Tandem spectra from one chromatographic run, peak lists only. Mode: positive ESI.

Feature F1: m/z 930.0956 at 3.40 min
strong (>30%): 129.100 159.113 185.090 205.118 213.086 326.167 327.170 454.223 805.349 836.356 930.102
medium (5-30%): 726.337 829.373 829.717

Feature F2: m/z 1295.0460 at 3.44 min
strong (>30%): 432.212 844.365 845.377 846.367 972.422
medium (5-30%): 244.088 284.120 355.118 413.165 656.243 669.324 727.292 747.304 913.385

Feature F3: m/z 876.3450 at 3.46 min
strong (>30%): 185.092 213.087 298.172 326.169 876.357
medium (5-30%): 101.068 118.087 131.115 171.075 183.149 770.978 837.674 849.310 870.666

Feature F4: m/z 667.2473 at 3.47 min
strong (>30%): 622.028
medium (5-30%): 129.103 185.088 193.095 213.089 228.180 309.120 373.174 383.669 400.113 430.677 469.680 586.857 623.029

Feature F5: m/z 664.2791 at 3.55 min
strong (>30%): 622.025
medium (5-30%): 129.100 132.101 185.091 212.142 226.083 240.148 298.167 326.168 358.215 386.857 439.539 587.638 623.031

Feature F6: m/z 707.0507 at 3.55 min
strong (>30%): 129.103 183.152 185.092 205.118 213.085 326.164 678.556
medium (5-30%): 187.103 211.139 212.142 245.078 245.122 443.154 687.296

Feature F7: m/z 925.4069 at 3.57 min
strong (>30%): 159.113 205.118 326.167 514.175 713.263 824.340 879.877
medium (5-30%): 187.107 213.088 258.141 304.179 454.235 806.831 922.005

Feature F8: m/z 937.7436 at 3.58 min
strong (>30%): 205.116 213.087 219.131 413.166 454.224 884.382 884.890
medium (5-30%): 185.091 187.111 318.207 326.173 727.288 728.293 832.338

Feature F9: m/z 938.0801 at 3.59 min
strong (>30%): 173.129 205.119 213.087 219.132 528.193 884.387 938.079
medium (5-30%): 132.102 185.093 187.105 413.165 727.284 884.881 885.383

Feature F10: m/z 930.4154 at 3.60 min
strong (>30%): 187.108 205.118 213.085
medium (5-30%): 159.112 185.093 206.122 284.124 304.184 326.168 413.162 528.194 656.252 879.898 880.386

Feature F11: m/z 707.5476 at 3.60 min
strong (>30%): 129.102 159.111 183.148 185.092 187.109 196.060 205.118 213.086 217.082 225.116 249.117 326.165
medium (5-30%): 219.134 220.141

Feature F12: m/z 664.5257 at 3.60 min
strong (>30%): 132.100 185.091 213.086 622.026
medium (5-30%): 102.054 171.078 183.148 211.138 226.080 284.124 326.167 441.185 533.734 624.265

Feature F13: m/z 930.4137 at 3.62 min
strong (>30%): 205.117 528.191
medium (5-30%): 185.089 187.107 244.093 284.125 326.173 413.166 454.229 545.215 656.253 727.280 815.855 829.029

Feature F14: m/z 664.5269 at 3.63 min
strong (>30%): 622.024
medium (5-30%): 129.102 132.101 143.116 181.066 213.087 215.139 219.134 225.102 227.063 240.139 245.076 316.109 326.170

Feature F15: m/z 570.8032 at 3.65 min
strong (>30%): 129.101
medium (5-30%): 183.153 185.090 201.084 213.084 226.115 240.171 244.125 268.133 275.210 313.150 344.124 415.169 497.297

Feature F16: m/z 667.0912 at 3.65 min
strong (>30%): 316.111 622.026 623.031
medium (5-30%): 102.056 129.102 171.073 185.089 217.081 227.065 245.076 258.107 298.110 387.160 540.005

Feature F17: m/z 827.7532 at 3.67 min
strong (>30%): 129.102
medium (5-30%): 102.054 130.105 183.148 212.104 213.088 217.080 226.118 227.122 240.133 244.127 313.187 544.205 773.893

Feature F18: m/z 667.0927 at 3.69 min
strong (>30%): 622.028
medium (5-30%): 120.078 129.066 129.101 159.076 213.083 217.082 316.116 380.176 447.152 600.834 623.026 624.290 656.253

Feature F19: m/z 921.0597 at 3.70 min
strong (>30%): 205.119
medium (5-30%): 259.090 529.226 622.020 625.210 642.228 670.792 697.275 713.265 784.341 812.335 820.004 872.862 899.340

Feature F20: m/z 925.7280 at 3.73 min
strong (>30%): 159.112 185.093 205.119 326.169 679.781
medium (5-30%): 187.104 213.083 244.092 339.203 413.167 528.190 735.315 800.309 826.349

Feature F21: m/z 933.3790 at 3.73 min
strong (>30%): 185.090 205.117 326.170 819.805 832.294
medium (5-30%): 125.070 159.112 171.111 187.108 196.059 244.091 568.273 656.246 826.356

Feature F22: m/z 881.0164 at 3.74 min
strong (>30%): 132.099 185.091 213.087 326.169
medium (5-30%): 125.069 183.149 216.095 369.149 449.682 622.023 766.628 770.719 842.999 881.016

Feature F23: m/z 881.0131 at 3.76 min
strong (>30%): 185.092 203.143 213.086 326.170 454.225
medium (5-30%): 186.095 196.060 207.116 211.145 316.117 327.164 758.847 764.664 881.013

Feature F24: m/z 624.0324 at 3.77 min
strong (>30%): 622.029
medium (5-30%): 477.989 540.006
weak (<5%): 129.101 289.944 331.954 393.971 413.978 415.972 455.985 475.993 541.007 558.014 624.030

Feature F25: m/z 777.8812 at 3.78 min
strong (>30%): 133.060 189.086 227.066 245.077 258.106 286.103 316.112 387.151
medium (5-30%): 112.035 143.117 171.110 217.080 244.094 288.118

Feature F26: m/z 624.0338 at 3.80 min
strong (>30%): 622.029
medium (5-30%): 540.005
weak (<5%): 129.101 331.952 393.971 413.974 415.971 455.985 457.979 475.992 477.989 541.008 558.016 624.031

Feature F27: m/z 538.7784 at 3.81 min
strong (>30%): 129.102
medium (5-30%): 102.052 104.050 173.093 207.111 209.090 213.087 215.137 226.120 240.137 243.136 244.127 260.197 373.183

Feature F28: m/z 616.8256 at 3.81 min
strong (>30%): 110.068 129.102 169.095 189.084 195.074 199.075 216.140 312.116 330.124 341.131 346.135 535.035 540.017 543.716

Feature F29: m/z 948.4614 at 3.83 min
strong (>30%): 227.066 245.076 288.116 316.113 387.149
medium (5-30%): 129.101 133.060 217.079 301.149 302.155 317.119 388.148 502.175 948.458

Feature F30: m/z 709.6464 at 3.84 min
strong (>30%): 129.102
medium (5-30%): 102.057 139.086 185.094 199.067 213.088 217.081 226.115 244.129 258.142 373.167 415.159 442.232 657.318

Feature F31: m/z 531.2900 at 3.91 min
strong (>30%): 104.052 112.089 120.075 136.075 143.116 172.113 217.139 245.095 246.096 286.187 287.192 352.706 430.244 448.266

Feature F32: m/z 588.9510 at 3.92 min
strong (>30%): 129.102 207.109 226.117
medium (5-30%): 120.082 130.047 195.080 200.139 213.085 215.085 218.152 244.126 258.146 350.123 369.193

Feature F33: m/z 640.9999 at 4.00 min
strong (>30%): 166.063 199.069 201.122 222.985 275.103 286.987 343.685 442.461 529.800 541.997 551.773 574.289 575.897 602.034

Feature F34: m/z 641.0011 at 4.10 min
strong (>30%): 102.055 115.086 181.059 243.093 362.176 404.184 408.312 432.735 486.306 505.285 532.247 580.736 602.011 637.285

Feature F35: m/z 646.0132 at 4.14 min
strong (>30%): 136.082 644.010
medium (5-30%): 152.053 263.104 274.094 405.125 405.201 440.742 464.223 473.168 498.015 553.013 599.620 622.026

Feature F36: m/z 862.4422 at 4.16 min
strong (>30%): 862.440
medium (5-30%): 120.078 129.101 173.062 174.061 175.084 199.110 357.182 413.182 435.256 472.268 527.361 751.170 855.510

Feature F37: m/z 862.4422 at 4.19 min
strong (>30%): 862.439
medium (5-30%): 136.073 199.073 226.077 287.140 341.140 413.178 594.893 633.348 637.482 664.664 692.388 731.026 842.474

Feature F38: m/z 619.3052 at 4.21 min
strong (>30%): 477.988 540.006 558.013
medium (5-30%): 289.943 331.952 349.961 351.960 393.971 395.965 413.976 415.970 455.988 457.984 475.995

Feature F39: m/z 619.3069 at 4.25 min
strong (>30%): 477.988 540.003 558.016
medium (5-30%): 125.991 289.942 331.953 351.962 393.970 413.974 415.971 455.986 457.983 475.993 541.010

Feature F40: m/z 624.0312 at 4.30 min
strong (>30%): 622.029
medium (5-30%): 540.006
weak (<5%): 269.937 331.951 351.963 393.969 413.976 415.973 455.988 475.993 477.988 541.008 558.018 624.033

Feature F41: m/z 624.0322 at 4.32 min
strong (>30%): 622.029
medium (5-30%): 477.989 540.006
weak (<5%): 331.952 393.968 413.979 415.971 455.988 475.993 478.985 541.007 558.013 624.034

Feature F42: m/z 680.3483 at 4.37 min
strong (>30%): 110.071 156.075 173.126 183.148 211.141 235.123 253.129 503.252 580.287 622.034
medium (5-30%): 254.128 474.259 580.791 581.287

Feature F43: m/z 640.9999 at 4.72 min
strong (>30%): 129.102 141.103 174.057 200.105 201.121 210.092 263.197 270.114 272.124 315.215 419.911 425.870 544.561 638.970

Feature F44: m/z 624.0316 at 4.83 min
strong (>30%): 622.028
medium (5-30%): 477.988 540.006
weak (<5%): 331.952 393.970 413.978 415.971 455.986 475.992 541.005 558.014 624.031

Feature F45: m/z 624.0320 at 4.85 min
strong (>30%): 622.029
medium (5-30%): 477.989 540.005
weak (<5%): 331.952 351.961 393.969 413.975 415.972 455.987 457.983 475.995 541.008 558.016 624.034

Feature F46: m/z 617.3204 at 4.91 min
strong (>30%): 110.070 120.081 129.102 199.072 220.103 227.100 237.132 329.956 415.961 455.988 477.988 540.004 558.020 584.642

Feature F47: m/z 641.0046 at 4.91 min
strong (>30%): 120.080 129.103 159.091 231.066 234.123 266.153 308.104 444.804 476.807 497.939 567.627 591.341 602.017 604.279

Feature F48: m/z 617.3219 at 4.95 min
strong (>30%): 120.079 129.104 136.075 159.091 166.064 166.086 186.123 202.081 215.132 303.170 350.211 413.970 415.970 539.999

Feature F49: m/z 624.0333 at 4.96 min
strong (>30%): 622.029
medium (5-30%): 477.989 540.005
weak (<5%): 331.953 351.959 393.971 413.974 415.972 455.988 457.984 475.992 541.008 558.016 624.031

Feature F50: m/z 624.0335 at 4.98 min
strong (>30%): 622.029
medium (5-30%): 477.990 540.005
weak (<5%): 331.953 351.960 393.969 413.977 415.972 455.987 457.985 475.992 541.007 558.014 624.031

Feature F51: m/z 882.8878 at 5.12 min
strong (>30%): 231.061 273.073 388.099 473.188 501.184 572.218 643.250
medium (5-30%): 227.103 389.108 438.179 502.189 573.218 756.339 811.303

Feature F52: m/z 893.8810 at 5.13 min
strong (>30%): 129.101 273.073 388.101 643.263 893.883
medium (5-30%): 120.078 231.062 250.123 437.090 473.191 501.182 572.212 594.248 700.571

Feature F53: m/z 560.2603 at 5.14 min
strong (>30%): 560.264
medium (5-30%): 229.119 350.109 388.946 453.383 462.655 483.773 488.230 489.233 506.228 516.513 524.237 528.931 558.236

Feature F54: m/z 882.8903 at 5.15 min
strong (>30%): 129.102 158.043 231.065 250.122 273.073 388.101 473.187 501.180 502.186 572.218 573.228 643.256 644.246 811.315

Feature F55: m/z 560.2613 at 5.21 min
strong (>30%): 560.263
medium (5-30%): 129.099 175.118 179.118 185.099 198.173 364.976 394.208 407.146 506.237 545.708 557.248 557.767 558.250

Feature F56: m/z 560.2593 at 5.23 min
strong (>30%): 558.250 560.258
medium (5-30%): 173.134 199.066 209.094 346.180 431.110 469.055 504.223 506.240 509.246 524.229 540.245 541.240

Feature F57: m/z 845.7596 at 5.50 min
strong (>30%): 120.079 129.100 136.074 187.144 215.137 260.105
medium (5-30%): 104.051 186.120 201.122 244.133 300.121 383.143 604.382 733.456

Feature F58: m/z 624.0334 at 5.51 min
strong (>30%): 622.028
medium (5-30%): 540.006
weak (<5%): 269.938 331.953 351.959 393.970 413.975 415.970 455.987 475.994 477.989 541.007 558.018 624.034

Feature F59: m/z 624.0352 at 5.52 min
strong (>30%): 622.029
medium (5-30%): 477.989 540.004
weak (<5%): 269.938 331.952 351.960 393.970 413.978 415.971 455.984 475.994 541.009 558.015 624.031

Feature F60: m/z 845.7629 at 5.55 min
strong (>30%): 110.071 120.081 129.101 136.077 149.074 187.145 201.121 209.091 215.137 243.134 244.092 260.105 344.183 373.189

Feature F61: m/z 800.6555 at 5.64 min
strong (>30%): 120.080 129.101 136.076 159.091 611.849 747.407 747.902 748.407
medium (5-30%): 187.143 200.140 226.118 279.103 373.170 661.385

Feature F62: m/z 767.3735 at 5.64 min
strong (>30%): 129.101 186.123 260.106
medium (5-30%): 102.056 149.075 183.113 187.145 197.126 203.067 226.084 300.116 344.194 373.186 453.801

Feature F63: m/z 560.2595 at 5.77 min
strong (>30%): 560.260
medium (5-30%): 319.246 337.252 506.234 524.241 525.234 536.236 554.243 557.241 558.234 558.292
weak (<5%): 152.055 442.067 523.230

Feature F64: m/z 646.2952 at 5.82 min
strong (>30%): 554.244
medium (5-30%): 115.088 129.103 136.077 244.103 484.793 520.210 555.247 556.247 557.224 560.268 561.269 572.252 644.014

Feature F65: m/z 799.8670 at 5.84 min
strong (>30%): 120.080 129.102 133.028 136.073 240.136 258.142 314.156 413.217
medium (5-30%): 171.079 200.147 212.103 223.103 364.184 498.205

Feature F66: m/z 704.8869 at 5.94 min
strong (>30%): 110.070 129.101 136.075 209.097
medium (5-30%): 102.053 120.082 126.056 185.090 187.147 195.075 200.146 215.137 300.123 529.993

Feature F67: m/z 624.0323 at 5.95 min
strong (>30%): 622.029
medium (5-30%): 477.990 540.006
weak (<5%): 331.952 351.960 393.970 413.976 415.971 455.986 457.980 475.993 541.006 558.015 624.032

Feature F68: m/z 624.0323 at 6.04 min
strong (>30%): 622.029
medium (5-30%): 540.005
weak (<5%): 290.929 331.954 351.961 393.970 413.975 415.970 455.985 475.993 477.989 541.007 558.017 624.031

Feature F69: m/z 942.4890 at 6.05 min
strong (>30%): 120.080 129.101 136.075 159.085 183.152 312.158
medium (5-30%): 187.145 231.120 256.130 261.121 265.116 276.158 330.144 866.956

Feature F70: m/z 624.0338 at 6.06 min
strong (>30%): 622.029
medium (5-30%): 477.988 540.005
weak (<5%): 331.952 351.962 353.956 393.970 413.976 415.971 455.986 475.991 541.008 558.015 624.029

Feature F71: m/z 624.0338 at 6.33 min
strong (>30%): 622.029
medium (5-30%): 477.988 540.006
weak (<5%): 331.953 351.962 393.971 413.978 415.974 455.986 475.991 478.981 541.008 558.016 624.032

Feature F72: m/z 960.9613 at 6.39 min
strong (>30%): 120.078 129.103 138.056 159.091 197.127 215.097 242.110 283.136
medium (5-30%): 110.070 136.074 219.159 326.167 365.136 375.139

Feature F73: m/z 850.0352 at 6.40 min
strong (>30%): 120.080 129.101 131.077 136.075 159.093 173.130
medium (5-30%): 199.111 212.102 213.162 272.118 339.162 523.274 599.016 823.930

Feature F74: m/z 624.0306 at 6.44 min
strong (>30%): 622.028
medium (5-30%): 477.988 540.005
weak (<5%): 289.943 331.954 351.957 393.969 413.977 415.972 455.986 475.992 541.005 558.017 624.032

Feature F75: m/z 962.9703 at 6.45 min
strong (>30%): 102.058 110.068 120.079 129.101 136.074 215.106 233.161 253.118 357.171 475.716 545.294 747.893
medium (5-30%): 187.107 388.153

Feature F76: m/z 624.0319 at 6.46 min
strong (>30%): 622.028
medium (5-30%): 477.988 540.005
weak (<5%): 331.953 393.968 413.974 415.972 455.987 457.981 475.992 478.987 541.007 558.014 624.030

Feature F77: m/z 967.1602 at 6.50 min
strong (>30%): 120.082 129.102 136.078 215.141 240.127
medium (5-30%): 110.069 130.062 141.101 173.125 200.105 244.089 270.186 328.111 620.838

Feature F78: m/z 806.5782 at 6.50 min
strong (>30%): 110.070 120.079 129.102 136.075
medium (5-30%): 143.077 143.117 171.113 180.111 185.166 212.107 217.130 227.109 494.348 799.621

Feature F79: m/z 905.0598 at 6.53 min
strong (>30%): 110.072 119.049 120.079 129.101 132.097 159.093 173.128 226.115 240.134 298.181 486.270
medium (5-30%): 141.063 213.085 245.131

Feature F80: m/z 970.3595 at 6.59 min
strong (>30%): 120.079 129.101 136.076 260.100 261.163 276.121 647.315 968.843
medium (5-30%): 104.054 245.081 259.097 265.107 430.201 544.271

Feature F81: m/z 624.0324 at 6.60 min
strong (>30%): 622.028
medium (5-30%): 477.990 540.007 558.016
weak (<5%): 289.941 331.952 393.970 413.979 415.971 455.988 457.985 475.992 541.004 624.031

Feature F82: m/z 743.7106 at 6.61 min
strong (>30%): 110.070 129.101
medium (5-30%): 112.085 130.103 136.075 141.067 159.076 167.079 173.126 195.076 195.113 213.087 216.093 240.136

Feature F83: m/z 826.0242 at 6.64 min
strong (>30%): 120.079 129.102 136.075
medium (5-30%): 130.066 132.097 173.126 183.117 198.126 199.178 215.137 229.116 240.132 243.132 339.172

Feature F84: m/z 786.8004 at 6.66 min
strong (>30%): 129.101
medium (5-30%): 102.053 110.068 136.077 157.132 215.137 240.136 242.149 242.185 243.134 259.087 260.106 360.192 419.204

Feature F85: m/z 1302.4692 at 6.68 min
strong (>30%): 110.072 120.080 129.100 136.076 550.277
medium (5-30%): 101.070 169.094 183.150 199.177 247.145 249.121 284.122 1299.988 1302.454

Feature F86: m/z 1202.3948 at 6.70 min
strong (>30%): 103.052 120.081 129.101 136.077 183.150 226.157 284.127
medium (5-30%): 157.131 169.092 191.118 249.116 334.140 675.320 702.336

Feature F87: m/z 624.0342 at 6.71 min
strong (>30%): 622.028
medium (5-30%): 540.004
weak (<5%): 329.955 331.954 393.968 413.977 415.972 455.987 457.982 475.994 477.988 541.008 558.015 624.030

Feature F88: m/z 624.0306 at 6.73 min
strong (>30%): 622.028
medium (5-30%): 477.989 540.004
weak (<5%): 331.955 351.958 393.971 413.975 415.971 455.989 475.992 541.009 558.018 559.018 624.031

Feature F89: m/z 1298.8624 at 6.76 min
strong (>30%): 110.069 120.080 136.080 687.107 690.121
medium (5-30%): 129.101 185.130 191.115 277.162 641.099 641.321 694.609 848.352 1053.443

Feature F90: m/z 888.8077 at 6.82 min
strong (>30%): 120.080 129.102 136.074 159.093 169.134 229.119
medium (5-30%): 101.068 110.070 185.089 200.138 212.098 240.129 288.138 328.169

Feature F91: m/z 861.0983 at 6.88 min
strong (>30%): 104.051 120.079 129.101 136.075 159.090 201.121 230.068 240.134 272.163 313.150
medium (5-30%): 102.053 173.127 312.154 372.197

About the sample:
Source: Mus musculus
MS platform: maXis
Preparation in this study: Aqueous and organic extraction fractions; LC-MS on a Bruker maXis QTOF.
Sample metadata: extract: aqueous
Study: Mouse dataset
Keywords: Mouse
Repository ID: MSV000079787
